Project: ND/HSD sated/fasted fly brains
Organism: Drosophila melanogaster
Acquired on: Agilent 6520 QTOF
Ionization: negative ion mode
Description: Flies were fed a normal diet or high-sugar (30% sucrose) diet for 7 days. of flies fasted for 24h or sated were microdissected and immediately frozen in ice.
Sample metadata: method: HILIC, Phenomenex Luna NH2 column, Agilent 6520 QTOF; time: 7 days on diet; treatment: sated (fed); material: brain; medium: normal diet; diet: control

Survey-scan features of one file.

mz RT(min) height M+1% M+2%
580.770 11.40 1.2e3 - -
60.017 11.40 1.1e3 - -
1030.011 11.40 9.4e2 - -
424.769 11.40 8.1e2 - -
462.926 11.42 2.0e3 - -
552.942 11.42 1.7e3 - -
424.848 11.42 9.6e2 - -
552.028 11.42 9.5e2 - -
288.906 11.42 8.8e2 - -
716.936 11.42 8.7e2 - -
304.854 11.42 7.8e2 - -
808.575 11.44 7.4e2 - -
446.896 11.45 2.4e3 - -
562.808 11.45 1.9e3 - -
584.857 11.45 1.9e3 - -
600.807 11.45 1.3e3 - -
634.942 11.45 1.1e3 - -
296.841 11.45 1.1e3 - -
380.844 11.45 8.6e2 - -
872.495 11.45 7.9e2 - -
292.887 11.47 1.8e3 - -
602.804 11.47 1.2e3 - -
702.792 11.47 1.1e3 - -
614.703 11.47 7.1e2 - -
258.972 11.49 1.7e3 - -
644.828 11.49 1.7e3 - -
626.847 11.49 1.1e3 - -
338.853 11.50 2.4e3 - -
420.854 11.50 2.3e3 - -
584.940 11.50 2.2e3 - -
480.892 11.50 2.2e3 - -
538.685 11.50 2.0e3 - -
538.764 11.50 1.7e3 - -
438.883 11.50 1.6e3 - -
620.763 11.50 1.3e3 - -
668.857 11.50 1.3e3 - -
642.895 11.50 1.2e3 - -
536.688 11.50 1.2e3 - -
520.721 11.50 1.0e3 - -
518.720 11.50 9.0e2 - -
117.070 11.50 7.5e2 - -
634.725 11.52 8.7e2 - -
828.500 11.52 8.6e2 - -
504.853 11.54 2.2e3 - -
480.728 11.54 1.4e3 - -
454.769 11.54 1.4e3 - -
542.931 11.54 1.4e3 - -
255.230 11.54 1.4e3 - -
596.722 11.54 1.3e3 - -
564.806 11.54 1.1e3 - -
482.806 11.54 1.1e3 - -
520.883 11.54 1.1e3 - -
762.559 11.54 1.1e3 - -
700.769 11.54 8.5e2 - -
598.795 11.54 8.1e2 - -
396.893 11.55 2.3e3 - -
478.894 11.55 2.3e3 - -
422.850 11.55 2.1e3 - -
560.895 11.55 2.0e3 - -
200.888 11.55 2.0e3 - -
374.764 11.55 1.8e3 - -
562.895 11.55 1.7e3 - -
530.682 11.55 1.7e3 - -
588.645 11.55 1.5e3 - -
374.849 11.55 1.5e3 - -
494.679 11.55 1.3e3 - -
540.845 11.55 1.2e3 - -
618.770 11.55 1.1e3 - -
458.764 11.55 1.1e3 - -
416.754 11.55 1.0e3 - -
618.851 11.55 9.6e2 - -
832.472 11.55 8.8e2 - -
276.876 11.55 7.9e2 - -
282.974 11.57 2.2e3 - -
340.850 11.57 2.2e3 - -
478.813 11.57 1.9e3 - -
356.880 11.57 1.6e3 - -
460.846 11.57 1.5e3 - -
354.882 11.57 1.4e3 - -
644.817 11.57 1.3e3 - -
514.812 11.57 1.3e3 - -
422.770 11.57 1.3e3 - -
414.836 11.57 1.2e3 - -
690.900 11.57 1.1e3 - -
534.674 11.57 1.0e3 - -
556.611 11.57 9.6e2 - -
494.759 11.57 9.2e2 - -
492.678 11.59 2.3e3 - -
436.883 11.59 1.5e3 - -
318.883 11.59 1.3e3 - -
474.715 11.59 1.3e3 - -
363.982 11.59 1.3e3 - -
578.761 11.59 1.2e3 - -
496.840 11.59 1.2e3 - -
540.852 11.59 1.1e3 - -
492.752 11.59 1.1e3 - -
174.930 11.59 1.1e3 - -
712.557 11.59 1.0e3 - -
572.766 11.59 9.3e2 - -
480.808 11.60 2.4e3 - -
1002.924 11.60 1.4e3 - -
376.762 11.60 1.4e3 - -
620.849 11.60 1.3e3 - -
722.975 11.60 1.3e3 - -
438.801 11.60 1.1e3 - -
518.807 11.60 1.1e3 - -
714.562 11.60 1.1e3 - -
666.946 11.60 1.0e3 - -
436.801 11.60 9.6e2 - -
594.719 11.60 9.5e2 - -
516.803 11.60 9.3e2 - -
390.810 11.60 8.0e2 - -
272.880 11.62 2.5e3 - -
274.877 11.62 2.1e3 - -
610.596 11.62 2.0e3 - -
552.637 11.62 2.0e3 - -
260.844 11.62 1.7e3 - -
598.622 11.62 1.6e3 - -
430.725 11.62 1.5e3 - -
398.807 11.62 1.5e3 - -
592.634 11.62 1.3e3 - -
658.585 11.62 1.3e3 - -
726.515 11.62 1.3e3 - -
414.758 11.62 1.3e3 - -
372.847 11.62 1.3e3 - -
496.757 11.62 1.1e3 - -
556.709 11.62 1.1e3 - -
572.678 11.62 1.0e3 - -
834.456 11.62 9.5e2 - -
654.753 11.62 8.8e2 - -
518.888 11.62 8.7e2 - -
428.707 11.62 7.7e2 - -
606.600 11.64 2.2e3 - -
434.719 11.64 2.1e3 - -
318.802 11.64 1.9e3 - -
722.495 11.64 1.8e3 - -
456.767 11.64 1.7e3 - -
456.844 11.64 1.7e3 - -
536.849 11.64 1.4e3 - -
650.590 11.64 1.3e3 - -
480.714 11.64 1.3e3 - -
248.969 11.64 1.2e3 - -
472.792 11.64 1.2e3 - -
448.749 11.64 9.7e2 - -
888.439 11.64 9.4e2 - -
842.430 11.64 9.2e2 - -
512.725 11.64 9.0e2 - -
474.790 11.64 8.2e2 - -
564.894 11.64 7.4e2 - -
398.891 11.65 2.2e3 - -
590.633 11.65 2.0e3 - -
538.852 11.65 1.6e3 - -
668.555 11.65 1.6e3 - -
784.477 11.65 1.5e3 - -
372.767 11.65 1.5e3 - -
514.724 11.65 1.2e3 - -
708.552 11.65 1.2e3 - -
786.473 11.65 1.2e3 - -
648.575 11.65 1.1e3 - -
412.761 11.65 1.0e3 - -
840.435 11.65 8.9e2 - -
691.975 11.65 8.2e2 - -
424.847 11.65 7.6e2 - -
472.715 11.67 1.8e3 - -
780.472 11.67 1.4e3 - -
768.503 11.67 1.1e3 - -
662.565 11.67 1.0e3 - -
512.814 11.67 1.0e3 - -
562.720 11.67 9.6e2 - -
836.440 11.67 8.7e2 - -
368.748 11.67 8.4e2 - -
1012.307 11.67 7.8e2 - -
252.830 11.69 2.1e3 - -
546.634 11.69 1.9e3 - -
522.282 11.69 1.9e3 - -
666.558 11.69 1.8e3 - -
494.675 11.69 1.6e3 - -
782.474 11.69 1.4e3 - -
234.885 11.69 1.4e3 - -
176.926 11.69 1.3e3 - -
720.521 11.69 9.9e2 - -
896.398 11.69 8.9e2 - -
283.264 11.69 7.6e2 - -
850.398 11.72 1.3e3 - -
572.756 11.72 8.0e2 - -
604.596 11.74 2.0e3 - -
776.459 11.74 1.9e3 - -
456.854 11.74 1.6e3 - -
664.557 11.74 1.4e3 - -
212.019 11.74 1.3e3 - -
709.477 11.74 1.2e3 - -
534.668 11.74 8.2e2 - -
778.462 11.75 1.6e3 - -
737.466 11.75 1.4e3 - -
532.671 11.75 1.4e3 - -
504.934 11.75 1.2e3 - -
785.469 11.75 1.1e3 - -
708.516 11.75 1.1e3 - -
562.898 11.75 1.0e3 - -
540.631 11.77 2.3e3 - -
566.589 11.77 1.8e3 - -
318.885 11.77 1.3e3 - -
448.746 11.77 1.1e3 - -
814.405 11.77 9.0e2 - -
1121.186 11.77 7.1e2 - -
774.457 11.79 1.8e3 - -
430.723 11.79 1.5e3 - -
885.359 11.79 1.2e3 61 -
350.804 11.79 1.1e3 - -
1176.148 11.79 9.5e2 - -
450.750 11.79 9.1e2 - -
388.807 11.79 8.6e2 - -
99.005 11.79 7.7e2 - -
348.806 11.79 7.0e2 - -
544.625 11.80 2.4e3 - -
824.410 11.80 2.0e3 - -
764.460 11.80 1.8e3 - -
710.973 11.80 1.6e3 - -
486.663 11.80 1.6e3 - -
232.889 11.80 1.4e3 - -
973.297 11.80 1.2e3 - -
786.491 11.80 8.6e2 - -
1033.248 11.80 8.4e2 - -
484.666 11.82 2.4e3 - -
882.361 11.82 2.3e3 - -
650.535 11.82 2.1e3 - -
610.592 11.82 1.5e3 - -
294.841 11.82 1.5e3 - -
1116.191 11.82 1.3e3 99 89
646.549 11.82 1.3e3 - -
554.628 11.82 1.0e3 - -
422.712 11.82 9.5e2 - -
672.522 11.82 9.2e2 - -
164.037 11.82 9.2e2 - -
1036.250 11.82 9.0e2 - -
804.417 11.82 8.1e2 - -
820.421 11.82 7.6e2 - -
1175.145 11.82 7.4e2 - -
812.405 11.84 1.4e3 - -
1031.252 11.84 1.2e3 - -
710.474 11.85 2.1e3 - -
424.711 11.85 2.0e3 - -
482.672 11.85 1.9e3 - -
851.383 11.85 1.6e3 - -
1057.230 11.85 1.4e3 103 90
380.918 11.85 1.2e3 - -
1143.170 11.85 1.1e3 - -
260.845 11.85 8.8e2 - -
466.716 11.85 7.1e2 - -
1088.208 11.87 2.3e3 51 72
737.463 11.87 2.2e3 - -
969.298 11.87 1.9e3 - -
374.845 11.87 1.4e3 - -
885.355 11.87 1.3e3 - -
967.304 11.87 1.3e3 - -
997.280 11.87 1.3e3 - -
255.232 11.87 1.2e3 - -
502.848 11.87 9.4e2 - -
438.886 11.87 9.0e2 - -
376.845 11.87 8.1e2 - -
855.378 11.90 1.9e3 - -
234.887 11.90 1.0e3 - -
914.336 11.92 2.5e3 44 56
520.265 11.92 2.5e3 36 -
1146.166 11.92 2.3e3 - -
1086.209 11.92 2.3e3 58 -
290.847 11.92 2.2e3 - -
767.441 11.92 2.2e3 72 -
332.914 11.92 2.1e3 - -
787.469 11.92 1.8e3 - -
913.338 11.92 1.8e3 - -
621.545 11.92 1.8e3 - -
938.324 11.92 1.3e3 - -
154.939 11.92 1.1e3 - -
918.328 11.92 9.8e2 - -
364.893 11.92 9.6e2 - -
1152.154 11.92 9.2e2 - -
1008.266 11.92 8.8e2 - -
831.383 11.92 8.0e2 - -
968.818 11.92 7.9e2 - -
889.346 11.92 7.7e2 - -
1022.264 11.92 7.2e2 - -
766.445 11.94 2.5e3 - -
1032.246 11.94 2.4e3 - -
966.304 11.94 2.4e3 - -
883.360 11.94 2.3e3 76 -
808.399 11.94 1.9e3 - -
259.920 11.94 1.9e3 - -
1144.169 11.94 1.7e3 84 -
589.569 11.94 1.7e3 - -
880.367 11.94 1.5e3 - -
450.665 11.94 1.5e3 - -
940.321 11.94 1.5e3 - -
939.321 11.94 1.5e3 - -
591.570 11.94 1.4e3 - -
1056.233 11.94 1.3e3 - -
860.373 11.94 1.3e3 - -
742.455 11.94 1.3e3 - -
1142.173 11.94 1.1e3 - -
1114.197 11.94 1.1e3 97 -
214.836 11.94 1.0e3 - -
686.493 11.94 8.4e2 - -
1066.223 11.94 8.3e2 - -
1042.230 11.94 7.8e2 - -
1064.220 11.94 7.4e2 - -
171.137 11.94 7.1e2 - -
999.275 11.95 2.0e3 96 78
881.360 11.95 2.0e3 - -
826.398 11.95 1.9e3 51 49
941.318 11.95 1.8e3 78 72
998.279 11.95 1.6e3 - -
1084.215 11.95 1.5e3 81 -
788.454 11.95 1.2e3 - -
1092.203 11.95 1.2e3 - -
588.624 11.95 1.2e3 - -
1036.238 11.95 1.0e3 - -
803.423 11.95 9.7e2 - -
1055.238 11.95 9.6e2 - -
848.388 11.95 9.2e2 - -
791.457 11.97 2.5e3 - -
508.623 11.97 2.3e3 - -
650.524 11.97 2.3e3 - -
908.344 11.97 2.0e3 71 -
590.570 11.97 1.7e3 - -
1148.166 11.97 1.5e3 54 68
247.039 11.97 1.3e3 - -
580.562 11.97 1.2e3 - -
1118.182 11.97 1.1e3 73 60
707.485 11.97 1.1e3 - -
134.916 11.97 9.6e2 - -
697.467 11.97 9.1e2 - -
645.531 11.97 8.5e2 - -
892.350 11.97 7.4e2 - -
732.470 11.99 2.2e3 50 -
679.505 11.99 2.1e3 - -
822.405 11.99 2.0e3 - -
1034.243 11.99 1.8e3 - -
518.253 11.99 1.7e3 - -
617.552 11.99 1.5e3 - -
332.749 11.99 1.5e3 - -
744.451 11.99 8.9e2 - -
692.482 11.99 8.8e2 - -
964.314 11.99 8.7e2 - -
270.943 11.99 8.5e2 - -
1003.268 11.99 8.3e2 - -
920.326 11.99 7.9e2 - -
1038.236 11.99 7.8e2 - -
1062.219 11.99 7.4e2 - -
310.792 11.99 7.2e2 - -
891.344 11.99 7.2e2 - -
1065.225 11.99 7.1e2 - -
974.291 12.00 2.4e3 32 -
764.446 12.00 2.2e3 - -
1024.260 12.00 1.8e3 48 -
651.523 12.00 1.7e3 57 -
626.538 12.00 1.4e3 - -
821.406 12.00 1.3e3 - -
568.579 12.00 1.3e3 - -
1114.183 12.00 1.2e3 - -
1094.199 12.00 1.1e3 82 -
996.281 12.00 9.4e2 - -
1007.259 12.00 7.8e2 - -
862.367 12.00 7.4e2 - -
745.447 12.00 7.2e2 - -
1147.163 12.02 1.3e3 - -
886.362 12.02 9.6e2 - -
830.396 12.02 7.8e2 - -
1010.261 12.02 7.1e2 - -
1006.265 12.02 7.0e2 - -
825.399 12.04 2.3e3 - -
802.412 12.04 2.1e3 - -
684.496 12.04 1.7e3 - -
763.447 12.04 1.5e3 - -
739.462 12.04 1.3e3 - -
1124.178 12.04 1.1e3 - -
284.772 12.04 1.1e3 - -
708.483 12.04 1.0e3 - -
769.437 12.04 9.6e2 - -
694.476 12.04 9.3e2 - -
1046.225 12.04 8.0e2 - -
510.617 12.04 7.7e2 - -
1154.154 12.04 7.3e2 - -
919.328 12.04 7.3e2 - -
696.471 12.04 7.2e2 - -
945.313 12.04 7.0e2 73 -
810.395 12.05 2.3e3 - -
812.391 12.05 1.9e3 - -
858.375 12.05 1.4e3 - -
210.930 12.05 9.6e2 - -
350.802 12.05 7.8e2 - -
1040.236 12.05 7.2e2 - -
1035.241 12.05 7.2e2 - -
208.931 12.09 1.2e3 - -
967.994 12.09 9.4e2 - -
1061.229 12.09 9.0e2 - -
390.819 12.09 8.8e2 - -
522.600 12.09 8.5e2 - -
773.431 12.10 1.0e3 - -
460.645 12.12 1.4e3 - -
978.283 12.12 1.1e3 - -
